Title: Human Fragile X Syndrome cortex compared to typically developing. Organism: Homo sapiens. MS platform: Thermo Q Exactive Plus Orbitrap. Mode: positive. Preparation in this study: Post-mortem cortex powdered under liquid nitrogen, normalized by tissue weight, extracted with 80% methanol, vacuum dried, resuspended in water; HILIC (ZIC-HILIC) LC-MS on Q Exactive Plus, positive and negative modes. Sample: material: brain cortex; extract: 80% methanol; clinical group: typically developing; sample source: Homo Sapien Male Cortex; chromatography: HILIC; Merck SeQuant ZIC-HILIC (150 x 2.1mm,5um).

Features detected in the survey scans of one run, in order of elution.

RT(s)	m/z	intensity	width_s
668	112.095	6.2e4	54
668	150.058	5.5e4	45
668	125.108	5.2e4	47
668	779.791	4.7e4	15
668	309.095	4.2e4	15
670	933.442	1.3e5	22
670	932.884	8.4e4	10
670	164.128	7.7e4	63
670	118.123	5.8e4	42
670	130.123	3.7e4	12
671	988.584	4.3e5	20
671	932.829	1.5e5	15
671	176.962	1.0e5	29
671	840.601	1.0e5	18
671	198.944	5.3e4	25
672	933.664	3.8e5	23
672	215.016	2.9e5	18
672	884.841	2.2e5	25
672	884.682	1.7e5	29
672	202.997	1.5e5	22
672	932.719	1.2e5	16
672	744.770	1.1e5	32
672	256.030	8.1e4	19
672	339.264	6.9e4	42
672	262.888	6.5e4	12
672	218.975	5.0e4	7
672	156.102	4.8e4	34
672	115.095	4.5e4	32
674	988.702	4.4e5	20
674	933.886	3.9e5	23
674	988.466	3.0e5	22
674	988.820	2.7e5	15
674	934.053	2.3e5	20
674	142.939	1.7e5	20
674	934.109	1.4e5	20
674	840.449	1.4e5	19
674	989.997	7.9e4	20
674	428.275	7.1e4	48
674	934.222	7.1e4	16
674	120.066	6.6e4	50
674	651.206	6.4e4	12
675	933.719	4.3e5	23
675	933.831	4.1e5	25
675	988.526	3.1e5	20
675	933.942	3.0e5	18
675	988.408	2.7e5	20
675	884.735	2.2e5	16
675	840.549	1.7e5	20
675	627.201	1.6e5	18
675	987.701	1.5e5	12
675	146.980	1.3e5	76
675	884.945	1.2e5	31
675	417.377	1.1e5	80
675	89.060	6.9e4	58
677	933.775	4.7e5	20
677	988.643	4.1e5	25
677	988.879	2.9e5	16
677	934.165	1.2e5	29
677	612.623	1.1e5	22
677	164.921	7.8e4	25
677	142.123	5.3e4	42
677	72.045	4.9e4	37
677	224.979	4.4e4	9
678	884.629	2.8e5	23
678	840.498	1.4e5	10
678	932.772	1.1e5	20
678	714.975	1.0e5	29
678	178.036	5.6e4	57
678	464.081	4.9e4	10
680	988.761	4.1e5	25
680	884.788	2.3e5	15
680	659.670	1.6e5	18
680	158.083	5.0e4	12
680	113.060	5.0e4	41
681	933.608	3.2e5	23
681	933.497	2.0e5	26
681	988.348	1.9e5	13
681	988.996	1.7e5	13
681	884.472	1.3e5	26
681	714.392	1.2e5	9
681	185.128	8.9e4	7
681	117.103	7.2e4	73
681	84.012	6.9e4	66
681	840.399	6.9e4	12
681	131.163	6.1e4	55
681	143.118	5.0e4	38
683	779.609	1.1e5	15
683	606.084	1.0e5	16
683	144.138	8.8e4	66
683	279.102	5.5e4	51
684	779.791	9.8e4	6
684	128.954	8.2e4	12
684	220.925	7.0e4	7
684	148.097	5.2e4	19
686	933.997	3.0e5	23
686	112.087	2.7e5	32
686	650.898	1.1e5	10
686	705.390	7.2e4	15
686	271.143	6.6e4	6
687	884.841	1.9e5	10
687	659.592	1.3e5	7
687	155.129	6.5e4	7
689	659.825	1.4e5	13
689	250.051	9.0e4	17
689	369.249	7.1e4	16
690	191.139	2.3e5	17
690	218.150	1.7e5	20
691	760.045	4.0e5	19
691	712.481	2.8e5	7
691	735.464	2.5e5	12
691	765.380	1.2e5	10
691	195.059	9.5e4	22
693	712.730	4.7e5	9
693	786.184	2.1e5	23
693	911.933	1.9e5	12
693	196.093	1.7e5	22
693	344.185	1.5e5	15
693	171.053	1.2e5	10
693	876.820	1.1e5	7
694	670.806	4.7e5	22
694	735.561	4.7e5	12
694	670.717	4.6e5	10
694	155.079	4.6e5	19
694	177.087	4.3e5	20
694	690.982	3.9e5	16
694	651.640	3.5e5	15
694	786.427	3.2e5	7
694	651.757	3.0e5	9
694	651.669	2.9e5	19
694	735.786	2.6e5	10
694	814.442	2.2e5	9
694	633.820	1.3e5	10
696	712.574	5.8e5	9
696	670.747	5.4e5	10
696	760.146	4.9e5	10
696	651.583	3.1e5	15
696	786.288	2.7e5	10
696	651.554	2.7e5	15
696	357.249	2.0e5	28
696	690.523	1.9e5	12
696	713.355	1.5e5	10
696	911.970	1.4e5	10
697	691.042	4.8e5	10
697	691.162	4.6e5	12
697	735.722	4.6e5	13
697	712.668	4.4e5	16
697	691.224	4.3e5	12
697	735.625	4.2e5	20
697	735.657	3.0e5	15
697	735.496	3.0e5	16
697	760.179	2.9e5	16
697	876.936	2.9e5	7
697	670.688	2.5e5	9
697	691.346	2.1e5	17
697	735.753	1.8e5	22
697	844.641	1.8e5	15
697	633.511	1.7e5	10
697	814.333	1.6e5	15
697	670.303	1.3e5	16
699	712.637	5.8e5	7
699	670.924	5.3e5	16
699	670.865	4.3e5	10
699	670.658	4.1e5	9
699	691.102	3.9e5	16
699	760.113	3.7e5	16
699	651.812	3.5e5	15
699	786.219	3.2e5	13
699	651.725	3.1e5	17
699	633.679	3.1e5	9
699	712.605	3.1e5	25
699	844.345	3.0e5	10
699	814.368	2.9e5	17
699	633.623	2.5e5	12
699	177.061	2.5e5	19
700	691.011	4.9e5	12
700	691.133	4.3e5	13
700	735.689	4.0e5	13
700	735.527	3.8e5	17
700	712.699	3.8e5	13
700	760.079	3.6e5	9
700	670.835	3.6e5	13
700	786.322	3.2e5	12
700	651.697	3.1e5	10
700	759.944	3.1e5	10
700	690.920	2.9e5	13
700	876.779	2.7e5	10
700	912.014	2.4e5	10
700	671.042	2.2e5	9
700	735.592	2.2e5	28
700	633.595	2.2e5	13
700	712.762	2.0e5	25
700	735.429	1.5e5	9
700	652.981	1.2e5	9
700	786.566	1.1e5	16
700	690.801	8.1e4	13
702	671.012	3.6e5	7
702	712.544	3.2e5	17
702	712.888	2.2e5	16
702	814.189	2.1e5	13
702	673.100	2.1e5	9
702	911.852	1.9e5	16
702	735.819	1.8e5	16
702	786.394	1.7e5	10
702	671.071	1.5e5	12
702	179.129	9.6e4	25
703	691.285	3.7e5	13
703	670.776	3.6e5	17
703	712.792	3.1e5	17
703	673.276	1.7e5	15
704	670.894	4.2e5	20
704	670.953	3.6e5	19
704	738.171	1.8e5	16
704	988.583	1.8e5	25
704	814.297	1.3e5	22
706	651.050	2.2e5	22
706	633.735	2.2e5	19
706	693.496	1.6e5	10
707	814.226	1.8e5	20
707	651.206	1.2e5	12
707	713.386	1.2e5	10
707	690.588	1.1e5	16
707	188.176	7.0e4	44
709	691.193	4.0e5	23
710	933.940	2.0e5	9
710	933.774	1.9e5	10
710	142.948	1.6e5	66
710	220.925	1.0e5	41
712	183.110	1.4e5	19
712	779.790	8.7e4	10
712	674.425	8.3e4	13
713	770.659	7.5e4	16
715	674.362	1.0e5	13
715	988.406	9.4e4	22
715	205.118	7.9e4	17
715	786.423	6.2e4	13
716	933.887	1.1e5	12
716	604.620	8.7e4	29
718	115.081	2.1e5	23
718	704.888	7.5e4	19
719	143.118	6.4e4	29
721	659.979	2.8e5	7
721	988.760	1.0e5	25
721	691.163	9.6e4	12
721	857.369	9.2e4	16
721	428.275	5.7e4	12
722	114.128	6.4e4	51
722	142.123	4.9e4	20
723	252.134	1.1e5	16
723	124.041	1.0e5	254
723	164.930	1.0e5	36
723	523.998	5.9e4	10
723	179.991	5.6e4	23
725	250.038	1.7e5	19
725	660.056	1.7e5	23
725	670.923	1.2e5	18
725	779.426	1.1e5	12
725	760.079	9.3e4	13
725	116.062	5.5e4	19
728	988.525	1.0e5	9
728	884.734	8.1e4	18
728	161.980	6.7e4	26
728	131.162	6.3e4	25
729	714.893	2.3e5	28
729	704.972	1.8e5	6
729	988.938	7.3e4	9
729	201.972	6.3e4	29
729	148.060	4.5e4	19
731	157.170	4.2e5	67
731	147.076	7.8e4	28
731	72.045	4.8e4	9
732	715.142	8.0e4	16
732	83.015	7.0e4	38
732	339.264	6.2e4	28
734	487.213	1.1e5	18
734	705.557	9.9e4	9
734	769.514	7.7e4	23
735	128.954	1.8e5	44
735	933.941	1.0e5	15
735	325.160	8.9e4	18
735	651.361	7.4e4	15
735	176.961	5.7e4	20
735	988.820	5.7e4	13
735	136.084	5.2e4	12
737	760.146	8.3e4	10
737	144.927	7.2e4	13
737	286.237	5.7e4	15
738	110.060	4.9e4	13
740	112.095	6.8e4	20
741	650.819	1.3e5	22
741	988.467	7.8e4	10
741	183.186	7.0e4	26
741	779.882	6.1e4	18
741	428.275	6.1e4	10
741	316.284	5.5e4	22
742	769.059	1.3e5	47
742	612.766	7.7e4	15
742	76.076	6.7e4	26
742	991.309	5.6e4	7
744	705.055	1.8e5	38
744	267.059	7.8e4	39
744	100.025	6.3e4	29
744	193.134	5.6e4	20
744	289.041	5.6e4	9
744	279.101	5.0e4	9
745	714.726	4.9e5	22
745	714.642	4.0e5	54
745	769.151	1.7e5	35
745	715.059	1.7e5	9
745	779.973	8.4e4	17
747	650.897	2.0e5	38
747	988.701	1.9e5	32
747	651.284	1.4e5	25
747	147.105	1.4e5	20
747	604.477	1.2e5	16
747	271.143	1.1e5	48
747	670.835	8.8e4	32
748	147.106	1.9e5	25
748	254.147	1.4e5	20
750	714.558	3.3e5	61
750	218.186	3.0e5	47
750	130.081	2.3e5	12
750	612.622	1.7e5	44
750	443.253	1.1e5	19
750	197.128	8.7e4	16
750	612.550	8.4e4	14
750	111.056	7.3e4	61
751	659.747	4.6e5	6
751	705.222	3.6e5	7
751	651.360	1.3e5	14
751	735.720	1.3e5	13
751	215.139	1.3e5	23
751	604.762	9.5e4	7
753	210.109	3.0e5	35
753	650.974	2.6e5	41
753	705.472	2.6e5	14
753	651.129	2.6e5	7
753	714.475	2.2e5	35
753	779.427	1.5e5	23
753	769.332	1.4e5	42
753	212.106	1.2e5	17
753	690.982	1.0e5	17
753	130.105	1.0e5	12
753	156.102	7.1e4	32
754	769.241	2.2e5	38
754	147.120	1.9e5	7
754	337.169	1.4e5	26
756	714.809	4.9e5	6
756	367.134	3.2e5	20
756	651.206	2.4e5	9
756	659.670	2.4e5	14
756	214.155	2.2e5	20
756	660.055	2.1e5	16
756	194.045	1.1e5	17
756	82.066	1.0e5	20
756	212.055	8.3e4	16
756	490.151	8.2e4	14
756	113.060	7.6e4	33
756	213.094	6.7e4	23
756	286.237	5.2e4	12
757	215.154	5.1e5	9
757	304.066	4.2e5	17
757	769.422	2.0e5	4
757	360.032	1.8e5	14
757	988.642	1.4e5	32
757	276.071	1.4e5	19
757	80.050	1.2e5	28
757	293.218	1.1e5	20
757	204.171	8.8e4	33
757	359.164	8.6e4	25
757	183.186	8.0e4	36
757	159.149	6.2e4	19
758	651.051	2.3e5	26
758	130.091	2.3e5	20
758	779.608	1.9e5	17
758	286.055	1.4e5	19
758	84.084	1.1e5	17
758	884.786	1.1e5	13
758	988.760	9.8e4	9
758	435.146	6.1e4	13
760	147.107	3.3e5	20
760	659.901	2.7e5	44
760	659.592	2.7e5	17
760	366.040	1.7e5	23
760	468.182	1.4e5	13
760	779.699	1.3e5	32
760	173.128	1.2e5	19
760	258.061	1.1e5	16
760	212.084	9.4e4	23
760	130.093	7.7e4	14
760	857.267	6.9e4	7
761	167.081	4.6e5	32
761	148.110	3.7e5	22
761	147.108	3.3e5	17
761	315.187	2.7e5	23
761	112.076	2.2e5	25
761	192.106	1.7e5	20
761	101.108	1.6e5	25
761	612.694	1.4e5	29
761	650.821	1.3e5	17
761	345.062	1.3e5	19
